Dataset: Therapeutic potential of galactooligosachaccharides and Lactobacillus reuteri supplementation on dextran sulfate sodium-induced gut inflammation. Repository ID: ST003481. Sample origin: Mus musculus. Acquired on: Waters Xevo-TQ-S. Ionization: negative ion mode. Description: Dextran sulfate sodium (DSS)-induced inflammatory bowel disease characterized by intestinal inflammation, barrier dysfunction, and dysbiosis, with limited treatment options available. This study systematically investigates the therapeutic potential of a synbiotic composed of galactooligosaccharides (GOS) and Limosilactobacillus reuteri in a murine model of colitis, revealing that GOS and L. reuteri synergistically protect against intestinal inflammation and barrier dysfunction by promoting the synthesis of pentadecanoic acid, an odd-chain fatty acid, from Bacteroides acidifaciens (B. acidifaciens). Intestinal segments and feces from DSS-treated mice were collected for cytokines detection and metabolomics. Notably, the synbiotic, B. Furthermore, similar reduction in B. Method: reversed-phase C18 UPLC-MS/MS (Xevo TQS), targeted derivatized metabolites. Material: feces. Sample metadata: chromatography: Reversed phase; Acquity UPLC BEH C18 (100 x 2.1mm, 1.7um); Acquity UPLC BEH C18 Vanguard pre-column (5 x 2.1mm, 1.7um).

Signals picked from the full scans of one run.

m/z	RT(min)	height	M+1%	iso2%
530.100	9.55	9.7e4	-	-
606.230	9.55	4.8e3	-	-
524.001	9.65	2.5e5	-	-
526.100	9.67	8.7e5	-	-
593.201	9.72	1.8e3	-	-
292.150	9.75	1.6e4	-	-
530.100	9.81	8.0e3	-	-
526.100	9.84	3.4e6	-	-
606.230	9.85	1.8e4	-	-
530.100	9.85	5.4e3	-	-
292.150	9.87	6.1e3	-	-
524.001	9.89	2.6e5	-	-
606.230	9.93	4.9e4	-	-
524.001	10.00	1.7e6	-	-
526.100	10.02	6.1e6	-	-
530.100	10.02	6.2e5	-	-
292.150	10.02	2.1e4	-	-
292.150	10.08	3.7e4	-	-
606.230	10.10	2.0e6	-	-
540.100	10.11	3.5e6	-	-
530.100	10.13	2.6e4	-	-
526.100	10.14	1.6e7	-	-
606.230	10.22	2.2e5	-	-
524.001	10.22	1.6e5	-	-
530.100	10.23	1.7e4	-	-
530.100	10.31	1.3e4	-	-
524.001	10.32	1.2e6	-	-
526.100	10.34	7.1e5	-	-
292.150	10.36	1.2e5	-	-
540.100	10.37	4.0e5	-	-
530.100	10.40	7.7e3	-	-
